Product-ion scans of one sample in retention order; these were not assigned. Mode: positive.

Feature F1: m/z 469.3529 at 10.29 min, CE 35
230.924|0.144
301.179|0.081
322.736|0.101
325.171|0.112
353.065|0.236
367.957|0.099
377.134|0.148
381.068|0.253
383.082|0.096
395.007|0.098
397.278|0.203
412.365|0.177
413.021|0.086
422.852|0.250
424.009|0.858
424.906|0.123
425.887|0.101
426.877|0.135
428.077|0.309
435.125|0.093
441.024|0.115
441.821|0.342
450.909|0.354
451.871|0.141
452.918|1.000
453.808|0.917
454.795|0.702
459.894|0.096

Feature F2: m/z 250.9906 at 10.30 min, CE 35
136.165|0.027
174.188|0.051
204.995|0.031
207.124|0.040
209.007|0.050
209.993|0.051
223.035|0.074
233.015|0.448
234.945|1.000
235.907|0.030
243.209|0.042

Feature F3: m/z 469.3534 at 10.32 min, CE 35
308.848|0.059
348.274|0.208
353.153|0.119
354.996|0.068
366.864|0.104
377.214|0.134
388.823|0.117
397.117|0.096
400.141|0.115
405.283|0.068
408.835|0.058
411.081|0.160
412.227|0.115
416.801|0.053
422.710|0.443
423.771|1.000
426.342|0.087
427.918|0.377
439.038|0.078
440.829|0.155
442.120|0.072
444.885|0.055
451.089|0.232
451.825|0.250
453.053|0.583
453.873|0.585
454.910|0.545
462.092|0.058

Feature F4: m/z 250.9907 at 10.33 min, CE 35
136.104|0.057
172.989|0.024
174.183|0.040
180.130|0.050
205.009|0.032
207.147|0.058
208.975|0.109
210.016|0.052
223.020|0.093
226.940|0.023
232.902|0.638
234.921|1.000
242.936|0.037

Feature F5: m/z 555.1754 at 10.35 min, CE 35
267.984|0.060
355.161|0.117
356.080|0.188
370.933|0.317
371.993|1.000
408.830|0.148
410.027|0.054
425.712|0.041
480.967|0.043
481.723|0.039
483.266|0.043
499.412|0.045
508.749|0.120
509.558|0.083
511.067|0.122
514.290|0.061
519.901|0.387
522.688|0.057
524.079|0.062
527.225|0.110
531.212|0.118
536.306|0.161
537.337|0.359
538.340|0.036
539.739|0.216
540.756|0.078
543.006|0.180
548.358|0.081

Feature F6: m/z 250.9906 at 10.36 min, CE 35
136.169|0.035
174.224|0.041
180.100|0.042
205.026|0.045
207.166|0.057
209.133|0.050
210.019|0.046
223.024|0.085
232.973|0.531
235.008|1.000
236.076|0.022
243.261|0.070

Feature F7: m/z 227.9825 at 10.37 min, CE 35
96.112|0.025
97.084|0.020
107.069|0.039
109.110|0.021
151.073|0.030
166.089|0.049
171.133|0.025
182.092|0.033
184.008|0.021
184.951|0.021
186.884|1.000
192.196|0.026
195.167|0.063
200.099|0.030
205.067|0.105
208.039|0.027
210.235|0.075
211.162|0.106

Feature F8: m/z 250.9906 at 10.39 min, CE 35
136.128|0.042
166.138|0.022
174.080|0.049
180.158|0.040
205.052|0.034
207.144|0.035
208.954|0.070
210.070|0.056
223.010|0.073
233.074|0.512
234.947|1.000
236.006|0.029
243.259|0.071

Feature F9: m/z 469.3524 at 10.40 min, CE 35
243.230|0.041
338.928|0.063
340.965|0.066
352.172|0.061
353.239|0.210
369.198|0.103
370.961|0.042
376.982|0.097
378.746|0.101
380.016|0.061
381.241|0.120
395.899|0.074
401.022|0.072
409.992|0.089
413.075|0.190
422.850|0.544
423.980|1.000
425.037|0.176
428.143|0.342
431.465|0.048
439.385|0.120
441.672|0.235
445.653|0.048
448.451|0.058
452.940|0.394
453.823|0.467
454.908|0.831
466.679|0.099

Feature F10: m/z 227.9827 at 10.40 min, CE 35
102.055|0.054
116.145|0.036
130.164|0.055
133.138|0.035
133.905|0.024
135.095|0.048
159.992|0.049
166.105|0.033
171.128|0.050
184.081|0.030
185.066|0.022
186.883|1.000
190.078|0.057
197.844|0.036
200.003|0.044
205.029|0.075
210.165|0.154
211.153|0.067
211.885|0.026
212.838|0.021
218.017|0.023

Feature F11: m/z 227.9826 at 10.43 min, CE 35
128.095|0.024
156.075|0.062
172.132|0.033
175.086|0.020
182.215|0.025
183.972|0.062
185.142|0.020
186.982|1.000
205.009|0.038
209.113|0.056
210.099|0.083
211.246|0.035
212.008|0.043
213.857|0.020

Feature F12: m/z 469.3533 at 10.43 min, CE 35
151.156|0.070
303.013|0.072
320.039|0.202
321.263|0.063
335.680|0.085
352.018|0.090
353.186|0.255
372.672|0.053
376.934|0.274
382.270|0.067
397.343|0.054
401.949|0.072
407.847|0.062
408.836|0.138
410.080|0.103
413.214|0.088
413.994|0.052
421.255|0.053
423.038|0.158
424.120|0.956
424.923|0.189
425.792|0.172
441.929|0.306
453.161|1.000
454.299|0.510
455.283|0.168
458.253|0.081
467.318|0.123

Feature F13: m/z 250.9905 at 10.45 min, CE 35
136.133|0.047
166.076|0.038
174.197|0.061
180.030|0.050
204.996|0.021
207.088|0.036
208.895|0.070
209.892|0.062
222.923|0.072
227.955|0.020
233.034|0.550
234.949|1.000
236.022|0.031
243.097|0.058

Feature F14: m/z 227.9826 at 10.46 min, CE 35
88.090|0.041
128.106|0.021
172.145|0.020
183.094|0.025
183.849|0.029
186.971|1.000
191.181|0.077
193.127|0.030
195.124|0.020
204.942|0.104
207.164|0.020
209.251|0.070
210.036|0.128
210.991|0.041
212.139|0.022

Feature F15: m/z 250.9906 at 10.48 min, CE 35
166.155|0.023
174.203|0.061
180.066|0.068
205.098|0.064
207.073|0.040
209.016|0.069
209.921|0.091
222.920|0.152
228.031|0.025
232.942|0.709
234.885|1.000
236.073|0.032
241.076|0.022
243.013|0.048

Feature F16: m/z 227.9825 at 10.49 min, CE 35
95.100|0.034
125.158|0.046
132.975|0.032
135.099|0.021
140.176|0.037
142.024|0.028
163.167|0.033
182.117|0.052
183.917|0.047
184.994|0.032
187.062|1.000
191.109|0.031
195.186|0.023
200.182|0.085
204.895|0.089
207.164|0.071
207.952|0.027
209.206|0.118
210.150|0.137
211.234|0.054
213.136|0.021
220.238|0.034

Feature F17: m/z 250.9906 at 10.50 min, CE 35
136.044|0.046
166.060|0.024
173.114|0.021
174.166|0.047
180.131|0.047
205.149|0.039
206.983|0.041
209.009|0.066
209.992|0.060
223.043|0.117
233.054|0.675
234.924|1.000
235.965|0.028
243.107|0.052

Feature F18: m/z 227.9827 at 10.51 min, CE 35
88.017|0.082
130.089|0.064
135.126|0.033
165.068|0.037
175.164|0.026
182.030|0.084
185.969|0.032
186.944|1.000
190.008|0.042
191.168|0.055
195.153|0.023
199.175|0.062
200.102|0.044
209.227|0.069
210.214|0.127
211.147|0.092
212.156|0.027
216.020|0.026

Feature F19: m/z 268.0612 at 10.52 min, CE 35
109.079|0.056
123.082|0.035
138.126|0.025
166.187|0.024
167.135|0.033
168.197|0.021
183.148|0.029
198.251|0.025
202.088|0.097
203.987|0.155
211.244|0.058
212.092|0.031
218.799|0.027
222.119|0.045
223.278|0.020
225.047|0.028
227.013|0.377
235.905|0.021
240.035|0.521
244.770|0.057
250.227|0.109
252.037|1.000
253.075|0.900
265.968|0.021

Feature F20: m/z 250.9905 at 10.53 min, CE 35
136.166|0.055
166.067|0.021
174.117|0.043
180.041|0.036
204.997|0.035
207.061|0.039
208.965|0.068
210.037|0.075
223.018|0.082
226.960|0.020
232.943|0.503
234.924|1.000
236.020|0.040
240.882|0.023

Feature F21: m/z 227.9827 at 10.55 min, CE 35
81.039|0.023
88.073|0.057
108.892|0.029
133.054|0.024
166.210|0.057
184.040|0.105
187.023|1.000
192.234|0.022
200.199|0.035
205.119|0.076
208.881|0.043
210.023|0.167
212.072|0.039

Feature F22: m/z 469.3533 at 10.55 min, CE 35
252.283|0.045
351.887|0.045
353.174|0.059
367.902|0.068
371.029|0.098
376.959|0.120
382.066|0.044
383.108|0.058
405.943|0.034
408.388|0.049
409.015|0.059
413.405|0.044
421.003|0.034
422.863|0.396
423.922|1.000
425.137|0.124
425.972|0.052
427.994|0.412
435.935|0.041
440.804|0.054
441.941|0.067
445.508|0.135
448.930|0.094
450.928|0.120
452.980|0.390
454.118|0.470
455.025|0.265
467.280|0.038

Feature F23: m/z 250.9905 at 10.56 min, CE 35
136.161|0.052
166.117|0.042
173.125|0.023
174.036|0.062
180.231|0.050
205.108|0.053
207.105|0.050
208.893|0.079
209.883|0.069
223.041|0.100
233.092|0.602
234.932|1.000
235.979|0.042
243.238|0.062

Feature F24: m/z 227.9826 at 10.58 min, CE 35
88.123|0.105
95.072|0.038
102.006|0.091
114.153|0.021
116.103|0.043
133.097|0.023
144.165|0.024
165.056|0.055
166.121|0.061
175.208|0.028
183.880|0.051
187.008|1.000
190.165|0.024
199.063|0.031
200.056|0.031
204.834|0.089
210.220|0.152
211.152|0.036
212.072|0.034

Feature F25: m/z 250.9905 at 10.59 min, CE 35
116.033|0.026
136.061|0.053
173.135|0.023
174.114|0.063
180.191|0.046
205.040|0.034
207.072|0.031
209.073|0.047
210.013|0.064
222.983|0.114
224.809|0.022
232.966|0.491
234.901|1.000
235.900|0.026
242.086|0.040

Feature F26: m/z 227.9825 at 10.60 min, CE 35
86.017|0.077
88.067|0.164
97.060|0.031
124.990|0.059
135.036|0.024
145.164|0.039
154.131|0.057
165.103|0.124
166.079|0.113
167.078|0.087
171.048|0.046
173.121|0.063
182.131|0.082
182.867|0.024
184.067|0.095
186.986|1.000
193.143|0.022
200.028|0.338
204.962|0.106
209.124|0.270
210.114|0.360
210.827|0.086
212.198|0.061

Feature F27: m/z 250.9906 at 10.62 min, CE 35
136.161|0.034
166.118|0.033
173.205|0.021
174.208|0.043
180.103|0.034
205.046|0.028
207.018|0.046
207.988|0.020
208.937|0.073
209.978|0.066
223.011|0.067
232.932|0.535
234.912|1.000
241.126|0.028
242.981|0.021

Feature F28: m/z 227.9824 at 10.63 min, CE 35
128.083|0.024
153.023|0.027
183.916|0.033
185.166|0.033
187.034|1.000
191.113|0.041
192.101|0.022
200.134|0.037
204.935|0.069
208.106|0.022
210.200|0.084
215.981|0.024

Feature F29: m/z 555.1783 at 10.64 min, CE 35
356.038|0.294
364.064|0.055
370.299|0.073
370.956|0.628
371.911|1.000
408.799|0.373
446.896|0.076
450.728|0.070
457.769|0.065
465.087|0.069
475.043|0.077
479.155|0.075
484.250|0.135
486.797|0.055
493.889|0.084
508.716|0.229
509.721|0.247
510.624|0.090
511.859|0.070
519.782|0.372
527.616|0.058
530.200|0.144
536.500|0.337
537.529|0.427
538.338|0.073
539.784|0.170
544.928|0.067
548.511|0.293

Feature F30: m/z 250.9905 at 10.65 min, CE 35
136.052|0.037
166.185|0.023
180.224|0.037
205.066|0.031
207.012|0.040
208.955|0.055
209.952|0.054
223.002|0.074
228.078|0.025
233.008|0.442
234.964|1.000
236.058|0.047
243.301|0.036

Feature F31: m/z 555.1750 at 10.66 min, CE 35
318.859|0.030
355.108|0.241
356.169|0.137
370.340|0.047
370.979|0.292
372.056|1.000
406.823|0.039
408.826|0.121
439.991|0.029
457.984|0.029
464.566|0.049
483.572|0.066
491.136|0.053
508.661|0.118
509.743|0.041
516.294|0.064
519.357|0.080
520.099|0.120
522.267|0.039
524.298|0.065
528.811|0.036
531.237|0.028
536.293|0.029
537.088|0.300
538.337|0.104
539.650|0.239
542.912|0.034
548.374|0.197

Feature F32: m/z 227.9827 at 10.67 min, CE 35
95.088|0.023
109.095|0.047
128.151|0.021
156.105|0.043
165.139|0.040
170.959|0.081
181.917|0.045
187.022|1.000
204.864|0.028
209.151|0.060
210.105|0.120
211.045|0.035
212.130|0.033

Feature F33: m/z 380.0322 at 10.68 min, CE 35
311.234|0.124
311.955|1.000

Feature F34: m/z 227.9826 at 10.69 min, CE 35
116.051|0.021
135.135|0.033
156.083|0.023
184.181|0.032
187.008|1.000
191.196|0.045
199.033|0.043
200.218|0.023
204.868|0.025
209.219|0.039
210.190|0.155
212.097|0.025
213.272|0.043

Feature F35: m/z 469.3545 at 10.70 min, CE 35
230.042|0.116
303.132|0.104
320.924|0.073
325.255|0.062
336.356|0.069
368.236|0.086
371.365|0.057
381.199|0.146
382.331|0.107
388.246|0.066
394.977|0.083
396.186|0.220
398.817|0.124
422.710|0.248
424.054|0.468
426.155|0.111
426.875|0.067
427.921|0.432
433.015|0.059
434.352|0.083
442.077|0.210
444.960|0.059
450.998|0.154
451.955|0.106
453.061|1.000
453.957|0.533
454.874|0.599
460.253|0.093

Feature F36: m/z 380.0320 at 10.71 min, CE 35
311.931|1.000

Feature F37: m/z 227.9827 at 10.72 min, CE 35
84.972|0.047
102.122|0.083
109.038|0.021
128.089|0.032
135.176|0.057
164.980|0.042
166.084|0.044
172.084|0.042
181.930|0.065
182.806|0.022
184.086|0.070
185.131|0.055
186.892|1.000
191.146|0.044
192.198|0.066
196.007|0.022
198.146|0.039
200.205|0.038
204.923|0.086
210.232|0.075
211.217|0.041
212.204|0.031
214.046|0.051

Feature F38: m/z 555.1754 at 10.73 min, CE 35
267.092|0.130
355.900|0.307
371.167|0.510
371.987|1.000
393.222|0.063
408.816|0.301
426.882|0.102
458.665|0.060
461.187|0.054
477.939|0.133
481.301|0.059
482.084|0.080
486.244|0.062
494.500|0.133
499.302|0.052
502.727|0.050
508.676|0.254
509.536|0.048
519.680|0.332
520.899|0.067
527.642|0.091
535.171|0.116
536.311|0.140
537.235|0.377
538.175|0.105
539.092|0.069
539.699|0.201
544.021|0.118

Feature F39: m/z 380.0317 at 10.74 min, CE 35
311.970|1.000

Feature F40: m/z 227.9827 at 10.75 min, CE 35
110.074|0.024
136.013|0.021
155.915|0.036
165.095|0.036
166.097|0.053
172.000|0.031
176.974|0.021
181.988|0.068
187.051|1.000
192.160|0.036
193.091|0.033
196.043|0.042
200.142|0.055
205.118|0.060
209.775|0.110
211.007|0.041
211.926|0.047

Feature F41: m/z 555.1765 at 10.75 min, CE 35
310.342|0.060
355.327|0.185
356.089|0.226
370.998|0.587
372.003|1.000
373.768|0.071
408.766|0.237
419.263|0.075
425.945|0.059
469.003|0.208
474.526|0.075
480.820|0.096
481.737|0.059
483.215|0.174
489.917|0.065
508.711|0.478
513.088|0.104
513.728|0.127
519.970|0.254
524.058|0.063
526.692|0.098
535.981|0.067
537.132|0.448
538.262|0.189
539.735|0.311
540.907|0.080
542.758|0.228
548.124|0.114

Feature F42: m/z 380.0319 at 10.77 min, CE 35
311.878|1.000

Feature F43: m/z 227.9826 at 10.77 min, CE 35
88.103|0.082
109.008|0.045
116.101|0.041
128.110|0.044
130.028|0.029
133.121|0.026
149.198|0.044
156.061|0.043
165.155|0.047
166.130|0.079
167.133|0.024
184.039|0.038
185.212|0.034
186.903|1.000
191.170|0.087
199.084|0.060
200.167|0.067
204.924|0.175
210.130|0.230
211.227|0.056
212.211|0.041
214.128|0.021
215.809|0.025

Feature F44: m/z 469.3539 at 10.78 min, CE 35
315.141|0.070
321.088|0.136
325.359|0.063
331.002|0.076
350.986|0.086
351.964|0.071
374.892|0.087
377.164|0.075
380.100|0.117
381.087|0.207
385.146|0.067
395.181|0.192
404.938|0.073
407.268|0.124
408.940|0.089
410.037|0.172
420.332|0.219
421.465|0.199
422.806|0.757
424.070|1.000
425.066|0.101
425.904|0.271
428.068|0.715
441.878|0.323
451.215|0.275
452.906|0.572
453.878|0.735
454.895|0.736

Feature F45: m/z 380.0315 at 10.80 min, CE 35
311.234|0.095
311.961|1.000

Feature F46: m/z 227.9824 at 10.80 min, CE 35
86.086|0.028
102.140|0.045
133.094|0.048
135.174|0.033
149.139|0.031
165.153|0.049
167.047|0.026
183.046|0.022
184.114|0.023
186.969|1.000
189.992|0.027
191.243|0.082
198.153|0.034
204.931|0.039
209.126|0.087
210.174|0.087
211.043|0.036
212.191|0.026

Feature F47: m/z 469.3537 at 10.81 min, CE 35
238.056|0.153
257.800|0.075
312.780|0.128
336.088|0.099
352.115|0.067
353.167|0.317
356.839|0.075
393.140|0.151
395.063|0.117
395.708|0.084
410.936|0.348
420.070|0.186
423.201|0.420
424.106|0.562
425.969|0.133
428.043|0.619
433.195|0.067
438.064|0.073
439.903|0.146
445.710|0.117
448.228|0.228
450.774|0.374
451.772|0.271
452.868|0.805
453.951|0.938
454.955|1.000
461.254|0.185
464.857|0.153

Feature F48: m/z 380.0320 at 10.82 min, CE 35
311.876|1.000

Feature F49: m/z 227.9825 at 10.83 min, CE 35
121.152|0.026
130.144|0.030
165.946|0.046
182.042|0.025
184.034|0.027
186.908|1.000
191.110|0.041
193.240|0.034
194.931|0.034
200.250|0.028
205.007|0.076
207.153|0.033
210.000|0.067
211.037|0.045
211.902|0.032

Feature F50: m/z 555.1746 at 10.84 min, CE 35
193.118|0.021
208.096|0.031
355.206|0.105
356.106|0.223
370.975|0.505
372.016|1.000
407.287|0.021
408.768|0.208
425.114|0.025
426.674|0.058
452.370|0.099
453.217|0.052
480.667|0.025
508.619|0.152
509.453|0.028
518.528|0.065
519.819|0.286
526.680|0.047
534.362|0.044
536.066|0.072
537.024|0.161
537.829|0.111
539.132|0.085
539.821|0.097
540.976|0.034
542.962|0.041
548.646|0.081
550.396|0.062

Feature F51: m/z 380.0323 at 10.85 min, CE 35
310.023|0.039
311.131|0.166
311.995|1.000

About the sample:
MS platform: LTQ-FT (Thermo Fisher Scientific)
This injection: blank or medium control
Data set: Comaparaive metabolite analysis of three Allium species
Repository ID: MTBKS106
